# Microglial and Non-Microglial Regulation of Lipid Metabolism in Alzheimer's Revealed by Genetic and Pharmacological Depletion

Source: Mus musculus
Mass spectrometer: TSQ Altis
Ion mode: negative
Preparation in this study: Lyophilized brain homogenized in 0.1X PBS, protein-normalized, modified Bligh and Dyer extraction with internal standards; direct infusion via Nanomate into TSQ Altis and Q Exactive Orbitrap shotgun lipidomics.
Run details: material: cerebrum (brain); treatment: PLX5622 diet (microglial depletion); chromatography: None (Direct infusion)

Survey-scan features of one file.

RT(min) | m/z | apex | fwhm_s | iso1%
0.71 | 710.7 | 3.6e4 | 9 | -
0.71 | 961.3 | 3.5e4 | 6 | -
0.71 | 938.7 | 3.4e4 | 14 | -
0.71 | 823.9 | 3.3e4 | 5 | -
0.71 | 705.2 | 3.1e4 | 10 | -
0.71 | 900.9 | 2.9e4 | 20 | -
0.72 | 683.1 | 4.1e4 | 13 | -
0.72 | 648.7 | 3.7e4 | 4 | -
0.72 | 925.2 | 3.5e4 | 14 | -
0.72 | 924.3 | 3.4e4 | 15 | -
0.72 | 969.3 | 2.7e4 | 6 | -
0.72 | 641.6 | 2.6e4 | 14 | -
0.74 | 946.5 | 3.5e4 | 26 | -
0.74 | 994.8 | 3.2e4 | 15 | -
0.74 | 983.3 | 2.9e4 | 6 | -
0.74 | 986.4 | 2.8e4 | 6 | -
0.74 | 948.0 | 1.4e4 | 6 | -
0.75 | 919.6 | 4.0e4 | 6 | -
0.75 | 973.5 | 3.9e4 | 4 | -
0.75 | 955.6 | 3.4e4 | 13 | -
0.75 | 972.5 | 2.2e4 | 12 | -
0.76 | 811.4 | 6.9e4 | 7 | -
0.76 | 615.4 | 4.1e4 | 20 | -
0.76 | 952.3 | 3.1e4 | 7 | -
0.76 | 912.0 | 2.8e4 | 6 | -
0.76 | 996.7 | 2.5e4 | 10 | -
0.78 | 802.7 | 4.3e4 | 8 | -
0.78 | 847.0 | 3.8e4 | 6 | -
0.78 | 985.4 | 2.9e4 | 10 | -
0.78 | 664.8 | 2.4e4 | 10 | -
0.79 | 967.7 | 3.7e4 | 4 | -
0.79 | 653.4 | 3.3e4 | 18 | -
0.79 | 979.2 | 3.2e4 | 7 | -
0.79 | 620.8 | 3.0e4 | 11 | -
0.79 | 831.9 | 2.8e4 | 6 | -
0.79 | 932.9 | 2.2e4 | 9 | -
0.79 | 957.4 | 1.7e4 | 5 | -
0.80 | 691.2 | 4.2e4 | 7 | -
0.80 | 917.2 | 4.0e4 | 7 | -
0.80 | 991.7 | 3.6e4 | 6 | -
0.80 | 976.5 | 3.3e4 | 7 | -
0.80 | 987.3 | 3.3e4 | 16 | -
0.80 | 990.7 | 3.2e4 | 22 | -
0.80 | 926.7 | 2.0e4 | 9 | -
0.82 | 951.6 | 4.5e4 | 21 | -
0.82 | 965.8 | 3.4e4 | 8 | -
0.82 | 896.3 | 3.3e4 | 6 | -
0.82 | 858.9 | 2.8e4 | 6 | -
0.83 | 953.6 | 3.8e4 | 14 | -
0.83 | 994.0 | 1.9e4 | 10 | -
0.84 | 812.1 | 5.9e4 | 6 | -
0.84 | 967.4 | 4.0e4 | 15 | -
0.84 | 962.7 | 2.5e4 | 8 | -
0.86 | 929.1 | 4.5e4 | 4 | -
0.87 | 623.3 | 4.6e4 | 13 | -
0.87 | 914.9 | 4.3e4 | 9 | -
0.87 | 896.9 | 4.1e4 | 12 | -
0.87 | 925.6 | 4.0e4 | 13 | -
0.87 | 873.6 | 3.9e4 | 14 | -
0.87 | 935.0 | 3.9e4 | 6 | -
0.87 | 941.1 | 2.5e4 | 11 | -
0.88 | 987.0 | 2.7e4 | 4 | -
0.88 | 997.1 | 2.2e4 | 5 | -
0.88 | 980.0 | 2.1e4 | 6 | -
0.88 | 998.9 | 2.1e4 | 10 | -
0.90 | 706.5 | 4.9e4 | 6 | -
0.90 | 852.1 | 3.9e4 | 6 | -
0.90 | 913.2 | 2.8e4 | 17 | -
0.92 | 907.4 | 5.2e4 | 9 | -
0.94 | 864.9 | 7.3e4 | 3 | -
0.94 | 603.6 | 3.3e4 | 4 | -
0.94 | 622.0 | 2.0e4 | 3 | -
0.94 | 918.2 | 1.8e4 | 2 | -
0.95 | 655.2 | 4.9e4 | 6 | -
0.95 | 970.4 | 4.1e4 | 14 | -
0.95 | 657.5 | 3.7e4 | 21 | -
0.95 | 996.7 | 2.6e4 | 6 | -
